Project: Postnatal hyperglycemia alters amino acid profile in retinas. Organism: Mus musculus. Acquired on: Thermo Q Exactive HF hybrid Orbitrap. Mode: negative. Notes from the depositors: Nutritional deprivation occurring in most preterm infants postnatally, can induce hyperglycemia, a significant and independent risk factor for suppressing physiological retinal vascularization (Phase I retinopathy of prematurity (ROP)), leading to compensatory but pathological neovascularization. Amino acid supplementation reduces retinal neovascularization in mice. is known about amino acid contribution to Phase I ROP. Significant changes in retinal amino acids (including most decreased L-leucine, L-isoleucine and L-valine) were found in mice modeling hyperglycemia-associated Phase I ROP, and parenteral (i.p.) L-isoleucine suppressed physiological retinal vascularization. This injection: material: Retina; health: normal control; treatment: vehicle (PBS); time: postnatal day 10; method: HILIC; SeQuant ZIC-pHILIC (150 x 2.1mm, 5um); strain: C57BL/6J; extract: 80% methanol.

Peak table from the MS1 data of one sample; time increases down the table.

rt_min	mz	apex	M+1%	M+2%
0.11	146.965	1.5e5	-	-
0.13	281.248	1.5e5	-	-
0.13	120.069	1.5e5	-	-
0.13	227.201	1.3e5	-	-
0.13	161.044	1.3e5	-	-
0.13	116.070	1.2e5	-	-
0.13	114.935	1.1e5	-	-
0.13	131.034	1.1e5	-	-
0.13	122.084	1.0e5	-	-
0.13	213.185	1.0e5	-	-
0.13	199.076	9.6e4	-	-
0.13	92.046	8.5e4	-	-
0.13	98.966	7.5e4	-	-
0.13	117.026	6.7e4	-	-
0.13	124.039	6.5e4	-	-
0.13	241.217	6.1e4	-	-
0.13	171.065	5.6e4	-	-
0.13	104.999	5.4e4	-	-
0.13	139.039	5.4e4	-	-
0.13	111.008	5.2e4	-	-
0.13	142.050	5.1e4	-	-
0.13	155.107	4.9e4	-	-
0.13	211.133	4.8e4	-	-
0.13	185.081	4.7e4	-	-
0.13	126.055	4.7e4	-	-
0.13	213.149	4.6e4	-	-
0.13	169.122	4.5e4	-	-
0.13	201.112	4.2e4	-	-
0.13	129.018	4.2e4	-	-
0.13	118.050	4.1e4	-	-
0.13	150.055	3.8e4	-	-
0.13	297.243	3.6e4	-	-
0.13	183.138	3.3e4	-	-
0.13	124.000	3.2e4	-	-
0.13	173.117	3.2e4	-	-
0.13	128.070	3.1e4	-	-
0.13	141.018	3.1e4	-	-
0.13	144.065	2.9e4	-	-
0.13	253.217	2.9e4	-	-
0.13	143.081	2.8e4	-	-
0.13	335.051	2.7e4	-	-
0.13	115.003	2.2e4	-	-
0.13	197.117	2.2e4	-	-
0.13	109.028	2.1e4	-	-
0.15	169.097	1.3e5	-	-
0.15	165.040	1.3e5	-	-
0.15	171.019	1.2e5	-	-
0.15	72.008	1.1e5	-	-
0.15	99.044	9.7e4	-	-
0.15	122.024	9.7e4	-	-
0.15	135.044	8.7e4	-	-
0.15	162.019	8.7e4	-	-
0.15	113.060	6.4e4	-	-
0.15	127.075	6.2e4	-	-
0.15	97.028	5.4e4	-	-
0.15	94.029	5.0e4	-	-
0.15	147.019	3.8e4	-	-
0.15	111.044	3.7e4	-	-
0.15	151.039	3.5e4	-	-
0.15	136.039	3.3e4	-	-
0.15	239.059	3.3e4	-	-
0.15	130.094	2.6e4	-	-
0.15	118.029	2.6e4	-	-
0.15	189.030	2.5e4	-	-
0.15	153.055	1.6e4	-	-
0.18	161.035	2.1e4	-	-
0.21	114.935	1.3e5	-	-
0.21	118.917	5.0e4	-	-
0.24	194.905	7.2e4	-	-
0.24	117.927	2.3e4	-	-
0.24	91.005	2.0e4	-	-
0.26	92.021	6.8e4	-	-
0.28	93.018	4.5e4	-	-
0.31	294.903	6.6e4	-	-
0.31	310.877	1.5e4	-	-
0.33	106.060	2.9e4	-	-
0.38	143.035	1.7e4	-	-
0.40	400.868	3.0e4	-	-
0.40	132.029	1.8e4	-	-
0.51	114.935	1.1e5	-	-
0.53	121.040	1.3e5	-	-
0.53	119.035	4.0e4	-	-
0.53	143.035	3.8e4	-	-
0.53	191.057	3.7e4	-	-
0.53	147.030	3.4e4	-	-
0.53	117.045	3.4e4	-	-
0.53	232.083	2.5e4	-	-
0.53	153.041	2.0e4	-	-
0.53	131.043	1.7e4	-	-
0.56	119.060	6.3e4	-	-
0.56	241.120	1.9e4	-	-
0.56	227.068	1.8e4	-	-
0.56	219.088	1.7e4	-	-
0.60	106.059	1.1e5	10	-
0.60	228.088	7.2e4	-	-
0.60	69.008	3.8e4	-	-
0.60	107.055	3.6e4	-	-
0.60	125.071	2.7e4	-	-
0.60	92.032	2.6e4	-	-
0.60	135.038	1.7e4	-	-
0.60	123.038	1.7e4	-	-
0.62	107.015	2.8e4	-	-
0.62	260.928	1.5e4	-	-
0.65	82.041	1.8e4	-	-
0.67	298.913	3.5e4	-	-
0.67	140.977	2.3e4	-	-
0.74	106.020	8.5e4	-	-
0.74	143.035	3.0e4	-	-
0.76	121.028	5.2e4	-	-
0.76	244.905	2.3e4	-	-
0.78	206.949	2.8e4	-	-
0.83	106.020	7.6e4	-	-
0.92	160.051	1.2e5	-	-
0.92	106.059	1.1e5	-	-
0.92	210.078	1.1e5	-	-
0.92	185.082	1.0e5	-	-
0.92	212.093	1.0e5	-	-
0.92	201.077	9.9e4	-	-
0.92	183.067	8.1e4	-	-
0.92	211.073	7.8e4	-	-
0.92	188.093	7.2e4	-	-
0.92	174.066	6.9e4	-	-
0.92	133.040	6.9e4	-	-
0.92	119.024	6.4e4	-	-
0.92	169.051	5.8e4	-	-
0.92	146.046	4.8e4	-	-
0.92	119.035	4.4e4	-	-
0.92	143.035	4.3e4	-	-
0.92	205.072	3.9e4	-	-
0.92	107.055	3.7e4	-	-
0.92	197.082	3.3e4	-	-
0.92	137.071	3.3e4	-	-
0.92	213.077	3.2e4	-	-
0.92	282.110	3.2e4	-	-
0.92	214.109	3.0e4	-	-
0.92	147.055	3.0e4	-	-
0.92	115.029	2.8e4	-	-
0.92	226.073	2.8e4	-	-
0.92	215.104	2.6e4	-	-
0.92	185.046	2.4e4	-	-
0.92	172.051	2.4e4	-	-
0.92	173.057	2.3e4	-	-
0.92	175.098	2.3e4	-	-
0.92	203.057	2.3e4	-	-
0.92	234.099	2.3e4	-	-
0.92	254.115	2.2e4	-	-
0.92	222.078	2.0e4	-	-
0.92	195.067	2.0e4	-	-
0.92	203.068	2.0e4	-	-
0.92	205.109	1.9e4	-	-
0.92	212.057	1.9e4	-	-
0.92	119.043	1.9e4	-	-
0.92	191.076	1.9e4	-	-
0.92	131.060	1.9e4	-	-
0.92	281.115	1.8e4	-	-
0.92	120.057	1.8e4	-	-
0.92	256.095	1.8e4	-	-
0.92	244.083	1.7e4	-	-
0.92	190.061	1.7e4	-	-
0.92	217.109	1.7e4	-	-
0.92	148.087	1.6e4	-	-
0.92	258.099	1.6e4	-	-
0.96	121.028	5.2e4	-	-
0.96	204.912	3.2e4	-	-
0.98	334.896	5.2e4	-	-
0.98	206.046	4.7e4	-	-
0.98	206.949	4.6e4	-	-
0.98	134.972	2.9e4	-	-
0.98	222.829	1.9e4	-	-
0.98	194.868	1.8e4	-	-
1.03	198.953	3.9e4	-	-
1.03	268.924	3.0e4	-	-
1.14	121.028	4.9e4	-	-
1.14	238.084	2.4e4	-	-
1.16	183.051	1.6e4	-	-
1.21	232.924	2.0e4	-	-
1.23	134.071	1.4e5	-	-
1.23	161.046	1.3e5	-	-
1.23	200.093	1.2e5	-	-
1.23	165.077	1.1e5	-	-
1.23	158.046	1.1e5	-	-
1.23	160.062	1.0e5	-	-
1.23	96.056	1.0e5	-	-
1.23	184.062	1.0e5	-	-
1.23	174.077	1.0e5	-	-
1.23	117.019	7.3e4	-	-
1.23	152.045	6.1e4	-	-
1.23	187.073	5.8e4	-	-
1.23	104.024	5.7e4	-	-
1.23	252.100	5.3e4	-	-
1.23	176.057	5.2e4	-	-
1.23	239.104	5.1e4	-	-
1.23	80.024	4.8e4	-	-
1.23	143.035	4.0e4	-	-
1.23	155.035	4.0e4	-	-
1.23	107.055	3.9e4	-	-
1.23	119.035	3.8e4	-	-
1.23	94.040	3.6e4	-	-
1.23	149.082	3.4e4	-	-
1.23	179.093	3.2e4	-	-
1.23	231.099	3.2e4	-	-
1.23	170.046	3.1e4	-	-
1.23	109.051	3.0e4	-	-
1.23	220.083	2.9e4	-	-
1.23	215.068	2.8e4	-	-
1.23	94.004	2.8e4	-	-
1.23	240.089	2.6e4	-	-
1.23	67.029	2.5e4	-	-
1.23	197.057	2.4e4	-	-
1.23	270.111	2.3e4	-	-
1.23	168.077	2.3e4	-	-
1.23	253.084	2.1e4	-	-
1.23	84.044	2.1e4	-	-
1.23	246.099	1.9e4	-	-
1.23	192.077	1.9e4	-	-
1.23	185.057	1.8e4	-	-
1.23	249.089	1.8e4	-	-
1.23	96.032	1.8e4	-	-
1.23	214.092	1.6e4	-	-
1.23	228.100	1.6e4	-	-
1.25	144.056	1.5e5	-	-
1.25	146.071	1.5e5	9	13
1.25	161.082	1.3e5	-	-
1.25	187.062	1.2e5	-	-
1.25	108.055	1.0e5	13	-
1.25	116.024	8.3e4	-	-
1.25	214.073	8.2e4	-	-
1.25	203.093	7.3e4	-	-
1.25	199.073	6.2e4	-	-
1.25	135.030	6.0e4	-	-
1.25	230.104	5.4e4	-	-
1.25	237.089	5.2e4	-	-
1.25	156.056	4.8e4	-	-
1.25	196.062	4.6e4	-	-
1.25	200.057	3.9e4	-	-
1.25	142.040	3.5e4	-	-
1.25	139.061	3.2e4	-	-
1.25	226.084	3.2e4	-	-
1.25	215.093	2.9e4	-	-
1.25	199.062	2.9e4	-	-
1.25	182.046	2.8e4	-	-
1.25	192.088	2.7e4	-	-
1.25	240.100	2.7e4	-	-
1.25	158.035	2.5e4	-	-
1.25	178.061	2.5e4	-	-
1.25	207.088	2.4e4	-	-
1.25	199.081	2.0e4	-	-
1.25	244.120	1.9e4	-	-
1.25	267.100	1.8e4	-	-
1.25	296.126	1.8e4	-	-
1.25	96.019	1.6e4	-	-
1.25	217.072	1.6e4	-	-
1.27	107.015	3.4e4	-	-
1.29	172.070	2.7e4	-	-
1.29	95.060	2.3e4	-	-
1.29	195.088	1.6e4	-	-
1.32	184.967	7.9e4	-	-
1.32	108.032	4.2e4	-	-
1.32	241.084	3.9e4	-	-
1.32	258.921	2.9e4	-	-
1.32	145.982	2.8e4	-	-
1.32	276.931	2.8e4	-	-
1.32	264.100	2.7e4	-	-
1.32	156.954	2.2e4	-	-
1.32	278.116	1.8e4	-	-
1.32	268.095	1.8e4	-	-
1.34	80.011	9.0e4	-	-
1.34	146.054	6.1e4	-	-
1.34	158.071	5.1e4	-	-
1.34	119.035	3.2e4	-	-
1.34	178.072	2.8e4	-	-
1.34	152.082	2.7e4	-	-
1.34	160.070	2.3e4	-	-
1.34	222.832	2.1e4	-	-
1.34	248.973	2.0e4	-	-
1.34	122.054	2.0e4	-	-
1.34	178.081	1.9e4	-	-
1.34	163.069	1.6e4	-	-
1.34	120.043	1.6e4	-	-
1.36	107.024	1.5e5	-	-
1.36	173.046	7.9e4	-	-
1.36	201.089	5.1e4	-	-
1.36	176.082	4.9e4	-	-
1.36	132.038	4.0e4	-	-
1.36	224.094	3.2e4	-	-
1.36	251.105	2.9e4	-	-
1.36	269.115	2.9e4	-	-
1.36	137.054	2.7e4	-	-
1.36	121.059	2.5e4	-	-
1.36	245.115	2.5e4	-	-
1.36	176.093	2.3e4	-	-
1.36	226.109	2.2e4	-	-
1.36	111.038	2.0e4	-	-
1.36	93.027	2.0e4	-	-
1.36	188.082	1.7e4	-	-
1.36	149.071	1.6e4	-	-
1.36	206.104	1.6e4	-	-
1.36	176.065	1.6e4	-	-
1.43	121.028	3.7e4	-	-
1.45	79.029	2.3e4	-	-
1.45	173.956	2.1e4	-	-
1.55	106.060	8.9e4	-	-
1.55	272.018	2.8e4	-	-
1.60	121.028	3.9e4	-	-
1.60	124.059	1.9e4	-	-
1.64	174.954	1.6e4	-	-
1.69	360.888	1.7e4	-	-
1.69	258.110	1.6e4	-	-
1.73	106.059	9.1e4	-	-
1.73	107.055	3.6e4	-	-
1.73	194.939	2.9e4	-	-
1.75	235.953	1.7e4	-	-
1.82	84.019	9.7e4	-	-
1.82	93.018	3.4e4	-	-
1.84	106.020	1.0e5	-	-
1.84	164.065	3.8e4	-	-
1.84	107.015	3.8e4	-	-
1.84	206.949	3.0e4	-	-
1.84	154.946	2.8e4	-	-
1.84	320.895	2.8e4	-	-
1.84	220.936	2.6e4	-	-
1.84	206.067	2.4e4	-	-
1.84	165.041	1.8e4	-	-
1.84	93.045	1.7e4	-	-
1.84	83.043	1.6e4	-	-
1.84	190.081	1.6e4	-	-
1.86	156.942	1.7e4	-	-
1.95	119.035	3.3e4	-	-
1.98	250.036	3.2e4	-	-
1.98	312.011	3.0e4	-	-
1.98	90.970	2.6e4	-	-
2.00	94.963	1.7e4	-	-
2.07	106.020	8.8e4	-	-
2.07	95.979	6.1e4	-	-
2.09	122.966	1.1e5	-	-
2.09	168.049	2.0e4	-	-
2.13	107.016	2.2e4	-	-
2.18	106.060	9.5e4	-	-
2.20	166.956	1.0e5	-	-
2.20	147.030	3.4e4	-	-
2.20	89.013	2.9e4	-	-
2.20	218.068	1.9e4	-	-
2.22	189.088	4.5e4	-	-
2.22	217.084	3.6e4	-	-
2.25	121.028	3.6e4	-	-
2.25	107.055	3.4e4	-	-
2.25	257.115	3.2e4	-	-
2.25	119.035	3.0e4	-	-
2.25	266.116	3.0e4	-	-
2.25	174.041	2.1e4	-	-
2.27	74.990	3.9e4	-	-
2.27	170.996	3.4e4	-	-
2.29	238.127	1.7e4	-	-
2.36	810.530	3.8e4	-	-
2.36	788.546	2.7e4	-	-
2.36	882.529	1.7e4	-	-
2.41	107.015	3.1e4	-	-
2.41	91.005	1.7e4	-	-
2.43	416.761	9.0e4	47	-
2.43	857.520	4.6e4	54	-
2.43	878.499	4.5e4	53	-
2.43	883.535	4.1e4	59	-
2.43	438.745	1.9e4	-	-
2.43	811.533	1.8e4	-	-
2.46	404.760	1.9e4	-	-
2.46	938.557	1.8e4	-	-
2.49	313.078	1.3e5	-	-
2.49	746.514	9.2e4	67	-
2.49	894.588	6.4e4	51	-
2.49	766.541	5.6e4	62	-
2.49	536.505	5.1e4	41	-
2.49	223.028	5.1e4	-	-
2.49	772.530	4.6e4	61	-
2.49	564.536	4.5e4	39	-
2.49	240.059	3.9e4	-	-
2.49	774.546	3.7e4	59	-
2.49	125.899	3.6e4	-	-
2.49	166.039	2.5e4	-	-
2.49	871.591	2.4e4	-	-
2.49	314.077	2.3e4	-	-
2.49	370.278	1.6e4	-	-
2.52	795.560	1.1e5	-	-
2.52	866.556	9.2e4	56	30
2.52	842.556	7.4e4	44	19
2.52	818.556	5.4e4	52	-
2.52	359.153	2.2e4	-	-
2.52	750.546	1.9e4	-	-
2.52	834.508	1.9e4	-	-
2.52	387.185	1.8e4	-	-
2.52	134.864	1.7e4	-	-
2.54	762.509	1.2e5	50	18
2.54	265.148	4.4e4	-	-
2.54	788.525	3.9e4	50	-
2.54	373.169	3.5e4	-	-
2.54	329.248	3.1e4	-	-
2.54	716.524	2.5e4	-	-
2.54	331.264	2.3e4	-	-
2.54	250.144	2.2e4	-	-
2.54	323.168	1.9e4	-	-
2.54	744.556	1.7e4	-	-
